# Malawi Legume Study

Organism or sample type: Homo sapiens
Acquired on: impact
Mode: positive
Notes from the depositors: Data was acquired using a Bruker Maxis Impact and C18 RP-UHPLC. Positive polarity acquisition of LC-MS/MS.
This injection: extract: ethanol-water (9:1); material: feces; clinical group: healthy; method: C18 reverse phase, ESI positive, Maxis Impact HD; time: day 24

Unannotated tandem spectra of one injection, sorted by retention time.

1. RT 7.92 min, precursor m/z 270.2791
270.2818|100
141.1360|9
211.2206|8
236.1249|8
254.2675|7
97.1012|7
205.1916|6
152.0987|6

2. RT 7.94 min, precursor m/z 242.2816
242.2852|100
192.9669|12
216.1284|10
85.1044|8
135.9932|7
153.1506|6
203.0087|6
184.8879|5

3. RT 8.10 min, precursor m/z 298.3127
298.3143|100
241.1270|10
252.8763|10
242.8448|8
252.1825|7
184.8747|5
239.2332|5

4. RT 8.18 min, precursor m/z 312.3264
312.3296|100
184.8919|20
83.0864|10
223.1997|8
79.0600|8
149.0618|8
256.8634|8
179.0368|7
242.9639|7
116.1057|6
246.0544|6
176.8761|6
245.7234|5
253.0904|5
295.1559|5
266.2531|5

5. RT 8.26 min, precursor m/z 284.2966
284.2977|100
261.8974|7
171.0504|7
97.1018|5
228.8886|5
129.0823|5
216.9208|5
208.8811|5
270.2782|4
238.8858|4
220.8611|4
226.2668|4
258.1535|4
83.0864|3
236.8901|3
90.9861|3
80.9426|3
113.1320|3
233.8919|3
182.9824|3
239.8867|3
279.0467|3

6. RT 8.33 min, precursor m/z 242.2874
242.2860|100
113.1226|9
105.0332|8
139.0494|7
185.1098|6
212.1206|5
223.2074|5
233.8664|4

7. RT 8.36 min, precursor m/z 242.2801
157.0906|100
149.0799|97
117.9604|77
225.1496|73
134.0715|67
106.9507|57

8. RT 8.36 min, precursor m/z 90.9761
89.0033|100
88.0027|89

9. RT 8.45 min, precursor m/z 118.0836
118.0863|100
117.9606|21
116.9682|3

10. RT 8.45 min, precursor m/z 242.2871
242.2850|100
85.0989|11
220.8775|9
182.8918|8
203.1292|7
83.0897|7
226.1847|7
184.8878|6
228.8997|6

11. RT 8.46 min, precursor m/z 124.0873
124.0875|100
115.9640|2

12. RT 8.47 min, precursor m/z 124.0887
124.0878|100
83.0602|3
84.0330|2
102.9579|1
107.0606|1

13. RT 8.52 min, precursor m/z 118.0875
118.0865|100
75.0574|3
102.0545|3

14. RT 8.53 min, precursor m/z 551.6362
551.6318|100
298.3452|28
185.8908|12
346.9091|11
121.1091|11
179.0652|11
146.9033|9
186.8887|9
228.8230|9
288.2720|9
418.8701|9
173.1174|9
190.9038|9
184.1339|9
381.7153|9
229.2005|9
450.7808|9
533.4031|9
549.6425|9
272.1969|8
385.7549|8
514.4335|8

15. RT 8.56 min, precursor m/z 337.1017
337.1046|100
259.2121|5
123.1206|5
309.0872|5
309.8891|4
221.8621|4
169.0349|4
305.1456|4
299.1305|4
184.1753|3
285.1942|3
142.9388|3
304.2523|3
230.9223|3
171.0316|3
184.8905|3
335.1577|3
151.1456|3
335.1895|2
335.2735|2

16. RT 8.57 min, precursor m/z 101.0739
101.0716|100
98.0061|22
83.0816|8
89.0043|6

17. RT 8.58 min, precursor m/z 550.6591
298.3460|100
384.7328|37
234.7487|36
484.3266|36
547.4910|32
282.2851|30
142.9476|29
182.8950|27
548.3580|27
183.1184|26
163.1533|25
177.0528|25
281.3061|25
82.9438|24
427.3071|24
505.1236|24
492.1081|23
503.1929|23
98.1054|21
265.1425|21
321.2632|21
444.7588|21

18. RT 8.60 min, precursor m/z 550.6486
184.8939|100
283.2944|100
547.4966|85
321.8506|60
548.4797|58
240.9689|56
163.0821|53
190.9032|53
459.3672|51
543.4349|51
548.2947|51
280.2619|49
447.8014|49
119.0879|47
157.0335|47
228.9380|47
415.2751|47
486.3021|47
493.2254|47
546.3585|45
146.0249|44
158.9635|44

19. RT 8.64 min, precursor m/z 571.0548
571.0558|100
568.5798|58
190.9041|35
482.7735|25
247.8425|23
473.2898|23
476.3817|19
569.4979|18
164.0096|18
326.2655|18
569.4152|17
229.1358|16
281.1631|16
286.1738|15
403.7300|14
239.1448|14
301.8064|14
524.6613|13
344.7858|12
184.8890|11
242.9223|11
315.1919|11

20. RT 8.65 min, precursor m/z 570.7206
570.7180|100
568.5629|35
300.2867|26
313.2662|23
121.1001|15
303.2165|15
550.5526|12
163.1342|12
334.9617|11
352.8115|11
158.9684|11
340.2331|11
200.1276|10
225.1626|10
152.9647|10
200.9436|10
117.0899|10
164.0080|10
206.9270|10
502.9553|9
330.8398|9
342.8183|9

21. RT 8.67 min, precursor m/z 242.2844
242.2876|100
228.8993|11
238.8805|8
133.9762|5

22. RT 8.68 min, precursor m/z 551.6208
298.3478|100
549.4496|99
159.1392|78
190.9052|78
117.0944|72
534.5013|63
352.8069|55
423.0707|48
548.4960|48
264.2701|45
280.9823|45
409.3195|45
428.2915|45
533.4850|45
549.3878|45
146.9318|42
368.9840|40
415.2298|40
502.5241|40
511.2537|40
84.0776|39
99.0771|39

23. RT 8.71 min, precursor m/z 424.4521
424.4521|100
90.9781|40
284.8165|17
422.3809|17
145.0965|9
93.0717|8
140.1369|7
286.8070|7
368.2029|7
219.1814|6
158.1182|6
200.0301|6
207.2129|6
310.8483|6
137.0600|6
422.1983|6
385.1123|6
259.8886|6
334.8224|6
380.3940|6
163.1461|5
226.9451|5

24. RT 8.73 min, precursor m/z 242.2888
242.2862|100
85.1015|9
107.9639|5
203.1207|5
184.8842|4
228.8932|3

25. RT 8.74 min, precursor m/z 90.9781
89.0036|100
88.1264|96
88.0045|69

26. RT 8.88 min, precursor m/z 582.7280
284.8115|100
438.2925|89
82.9441|78
184.8928|78
562.5958|76
487.8479|72
446.7198|70
565.3967|70
117.0929|67
378.9521|65
448.8160|65
344.2798|61
81.0316|59
157.1038|59
466.3063|57
515.2776|57
564.5680|57
185.8999|54
297.2881|54
125.1323|50
209.1387|50
413.1883|48

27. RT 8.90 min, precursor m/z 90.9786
88.0083|100
89.0022|23

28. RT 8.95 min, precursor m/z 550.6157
298.3498|100
299.3555|99
534.5054|50
262.2555|40
547.5122|39
184.8905|37
295.2249|34
80.9458|32
356.8699|32
487.1039|25
509.0137|24
381.8170|21
516.4746|21
300.1736|21
318.9845|21
547.4460|21
281.0353|20
216.9222|19
284.8239|19
485.6729|19
167.1491|18
384.7473|18

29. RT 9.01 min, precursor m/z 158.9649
90.9777|100
92.9827|8
135.9740|8
150.9570|5

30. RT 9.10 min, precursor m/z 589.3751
587.5476|100
352.8005|26
184.8875|17
589.3816|12
284.8164|12
587.4802|12
353.7969|8
302.8284|7
90.9725|6
132.9451|6
283.8263|6
449.2408|6
252.8780|6
354.9022|6
283.2658|6
344.1778|6
200.9456|6
456.8374|6
115.0766|5
136.9610|5
284.7889|5
287.1126|5

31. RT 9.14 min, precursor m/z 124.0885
124.0881|100
83.0622|3
107.0620|1
115.9617|1

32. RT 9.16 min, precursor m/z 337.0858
335.2246|100
85.1019|57
143.1066|57
196.9599|54
216.1534|54
335.2895|43
126.0948|41
330.2827|39
177.1603|38
198.1030|38
251.1140|36
203.0573|32

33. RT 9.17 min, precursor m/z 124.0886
124.0883|100
107.0620|1
102.9562|1
117.8703|1

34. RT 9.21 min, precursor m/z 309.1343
309.1318|100
80.9531|7
90.9770|5
200.1188|5
251.1304|4

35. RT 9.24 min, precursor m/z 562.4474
562.4459|100
282.2808|46
226.9528|43
559.5112|37
158.9649|32
310.3085|29
90.9771|26
560.5294|22
559.3722|22
264.7514|16
299.3075|13
184.8946|13
248.1647|11
560.3065|11
157.1681|11
389.8673|9
446.9248|9
115.0754|9
209.0416|9
295.2909|9
559.4319|9
390.9478|8

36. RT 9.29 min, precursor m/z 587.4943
587.5020|100
585.4927|31
584.4288|15
312.2866|14
288.9552|13
226.9519|13
284.8132|12
547.0049|12
87.9797|12
80.9500|10
90.9748|10
420.8827|10
476.4207|10
585.3964|10
246.8374|9
186.8893|9
356.2139|9
380.2123|9
544.0634|9
216.9240|8
250.8969|8
410.3666|8

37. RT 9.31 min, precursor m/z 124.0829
84.0396|100
119.0617|93

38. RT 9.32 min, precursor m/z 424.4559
424.4496|100
90.9767|27
214.7573|10
422.2299|8
397.3528|8
153.0748|7
190.9020|7
123.1088|7
184.8953|7
380.3128|7
188.9096|7
132.9883|6
170.1537|6
185.8939|6
149.1301|5
288.1572|5
201.0242|5
140.0952|5
208.9113|4
271.2079|4
186.9960|4
226.9541|4

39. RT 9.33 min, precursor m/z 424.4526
424.4510|100
90.9779|32
422.2414|17
393.9181|13
422.3766|11
190.8956|11
184.8969|10
380.4137|9
108.9863|9
226.9571|8
287.1276|8
83.0894|8
80.9436|8
84.0822|8
285.8247|8
284.8120|7
385.1544|7
379.8319|7
406.4484|7
191.9068|7
240.9281|7
300.0287|7

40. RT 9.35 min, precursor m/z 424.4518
424.4547|100
90.9779|41
406.4509|10
111.1171|8
422.2500|7
310.8366|6
138.9000|6
148.0100|6
186.8839|6
191.9053|6
240.2630|6
108.9846|5
260.0573|5
340.1566|5
197.0401|5
422.1320|5
258.8763|4
422.3903|4
313.2661|4
357.1437|4
207.9832|4
358.9618|4

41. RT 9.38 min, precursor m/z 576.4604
576.4600|100
226.9580|13
90.9777|12
574.3713|11
574.5134|11
200.9512|10
101.0732|9
348.9988|9
238.9555|8
336.8947|8
157.0077|7
306.8934|7
82.9441|7
412.3442|7
555.9789|7
242.8509|6
302.8054|6
572.9876|6
573.3088|6
574.9003|6
177.0867|6
184.8912|6

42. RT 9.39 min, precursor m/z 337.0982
335.2198|100
184.8902|80
222.9686|65
132.9861|41
335.1824|30

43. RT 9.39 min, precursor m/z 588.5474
588.5473|100
216.9191|31
354.8927|26
179.1119|25
90.9770|25
311.2549|19
265.2545|17
218.9227|17
226.9546|17
311.2946|17
520.2678|17
352.8119|15
295.1272|14
82.9459|13
217.0427|12
282.8136|12
294.9135|12
350.8148|12
452.8804|12
111.1182|11
117.9599|11
161.0842|11

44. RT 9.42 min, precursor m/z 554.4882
551.6315|100
326.2814|26
552.6359|25
264.2672|23
550.6378|22
312.2571|21
216.9247|21
299.3506|18
284.8170|13
218.9137|12
554.4813|12
80.9496|12
226.9521|12
345.2893|12
386.9802|12
177.1639|11
536.5123|11
131.0900|11
97.1008|10
552.5266|10
190.7721|10
518.4897|10

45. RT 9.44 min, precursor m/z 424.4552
424.4523|100
90.9777|25
120.9909|10
184.8802|6
190.9045|6
422.2422|5
121.0975|5
82.9448|5
343.0013|5
382.9917|4
242.8489|4
218.9298|4
320.8198|4
400.9736|4
422.1816|4
422.3761|4
219.0575|3
245.8475|3
335.9244|3
365.1247|3
115.0734|3
305.2208|3

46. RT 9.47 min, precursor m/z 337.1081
337.1054|100
155.0167|6
111.0851|5
132.9907|5
161.1374|4
197.2024|4
200.9703|4
190.9098|3
295.1762|3
335.2767|3
334.3999|3
135.0014|3
249.1453|3

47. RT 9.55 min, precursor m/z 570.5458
570.5516|100
552.5327|35
266.2840|18
553.5303|17
200.9532|17
284.2964|16
336.9280|9
298.3172|8
282.2812|7
198.1515|6
336.8983|6
214.1730|6
500.9921|6
233.0304|5
267.2864|5
568.5820|5
308.3144|5
340.3134|5
95.0872|5
400.0059|5
479.0796|5
435.1005|5

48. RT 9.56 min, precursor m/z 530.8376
226.9534|100
158.9642|27
90.9793|22
362.9290|10
190.9012|9
258.9267|8
121.1003|8
280.9624|8
181.1089|7
362.0146|7
515.4485|7
256.9586|7
362.8553|7
276.9861|6
352.8036|6
492.9565|6
189.0522|6
243.2550|6
485.3488|6
251.1362|5
331.9715|5
362.8884|5

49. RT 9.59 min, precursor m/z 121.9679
121.9683|100
107.0517|6

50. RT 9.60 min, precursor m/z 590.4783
590.4701|100
587.5525|68
587.5023|20
588.5584|19
588.4957|18
226.9498|16
80.9482|15
184.8890|14
587.4042|9
352.8948|9
420.8885|9
309.2977|7
588.4415|7
457.8404|7
476.9132|7
140.1196|6
96.9905|6
107.0875|6
364.8663|6
84.0799|6
90.9783|6
582.2438|6

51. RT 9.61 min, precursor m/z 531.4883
531.4864|100
226.9532|69
90.9767|18
158.9656|17
101.0723|5
529.5220|5
529.3843|4
227.9610|3
184.8900|3
362.9283|3
301.0666|3
201.1689|3
80.9448|3
528.5295|2
411.8628|2
363.1829|2
400.2664|2
246.0792|2

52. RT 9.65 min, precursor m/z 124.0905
124.0876|100
83.0596|5
84.0569|1
85.0758|1
80.0487|1
79.0532|1

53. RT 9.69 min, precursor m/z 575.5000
575.5016|100
226.9514|26
336.9297|18
436.9880|16
573.3625|15
573.4221|14
200.9514|13
493.8791|12
573.4966|11
572.3508|10
195.1024|10
573.2945|9
404.8870|9
418.3241|9
490.8940|9
174.0144|9
186.9967|8
216.9274|8
233.1616|8
519.4353|8
201.8789|8
559.5583|8

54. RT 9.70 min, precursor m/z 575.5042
575.5006|100
200.9502|32
573.4454|21
573.4967|17
333.2831|12
270.9154|11
528.9368|10
238.9132|9
184.8905|9
257.9497|9
216.9220|9
508.9572|9
573.8864|9
175.1131|8
304.9651|8
237.0327|8
573.3513|8
278.9724|8
289.1477|8
339.1576|7
408.9909|7
268.9355|6

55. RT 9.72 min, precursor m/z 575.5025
575.5054|100
226.9509|15
573.4422|11
573.3574|11
404.9247|10
336.9341|10
507.1866|7
337.1105|6
301.1963|5
258.0139|5
573.4995|5
173.0788|5
203.0563|5
546.5452|5
222.1225|5
513.3805|5
180.0730|5
482.7475|5
302.9523|4
508.9670|4
572.5842|4
158.9687|4

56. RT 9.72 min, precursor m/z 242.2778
106.9519|100
107.9661|100
173.0161|96
226.1836|93
90.9766|89
232.8755|86
184.8901|79
173.1033|75
213.1100|75
80.9471|57
179.9797|57

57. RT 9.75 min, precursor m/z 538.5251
520.5090|100
264.2719|71
336.9271|40
521.5173|31
265.2824|28
489.8075|24
536.6274|19
184.8881|17
200.9537|17
392.1359|13
91.0523|12
121.0986|11
482.2390|11
373.0169|10
468.9881|10
339.1621|9
404.9895|9
511.6848|9
220.8992|8
282.2788|8
473.1857|8
274.8713|8

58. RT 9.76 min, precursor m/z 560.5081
560.5135|100
226.9527|60
158.9618|32
90.9785|15
558.4842|10
514.4724|9
269.2558|8
447.3242|7
119.0137|7
317.2218|6
258.9986|6
260.9948|6
557.5321|6
101.0709|6
310.3115|6
459.2766|6
494.0720|6
476.2233|5
355.1802|5
496.3224|5
254.9769|5
253.1470|5

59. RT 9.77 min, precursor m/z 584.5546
584.5568|100
564.5298|52
298.3171|43
195.1083|37
298.2821|37
518.0447|35
582.3766|33
175.0349|31
269.2379|31
271.0894|31
138.8958|30
548.5384|30
582.2735|29
582.5569|29
566.5834|28
226.9532|27
549.5466|26
299.3111|25
216.8839|23
266.2879|22
158.9637|21
464.9305|21

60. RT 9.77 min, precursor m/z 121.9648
121.9657|100
122.0979|37
122.0597|35
121.1017|14

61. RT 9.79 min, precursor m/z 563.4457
226.9525|100
158.9650|62
563.4415|41
560.5097|40
561.3264|29
561.5078|25
430.9088|24
560.5508|22
362.9325|19
90.9783|14
326.8801|13
232.0720|10
560.4016|10
561.3820|10
282.2861|8
347.3262|8
120.9856|8
159.9729|8
196.1622|8
208.9118|8
164.9331|7
173.9922|7

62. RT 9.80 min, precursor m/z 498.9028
226.9520|100
158.9663|29
90.9781|28
362.9319|21
227.9637|17
184.8842|10
450.8500|8
252.8814|8
497.2398|7
104.9943|7
298.9732|7
304.9991|6
217.0060|6
224.8743|6
298.8733|6
317.8706|6
101.0521|5
227.9332|5
496.3038|5
496.5479|5
440.3599|5
181.0480|5

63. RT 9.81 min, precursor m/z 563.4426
226.9535|100
561.3860|45
560.5054|44
561.5079|37
158.9651|35
561.3254|28
90.9776|21
563.4374|18
560.3356|16
559.8672|13
394.8753|12
514.4594|12
195.0426|12
284.3004|11
362.9245|11
266.2827|11
492.0005|10
158.0855|10
185.0060|10
283.3028|10
294.9437|10
362.9049|9
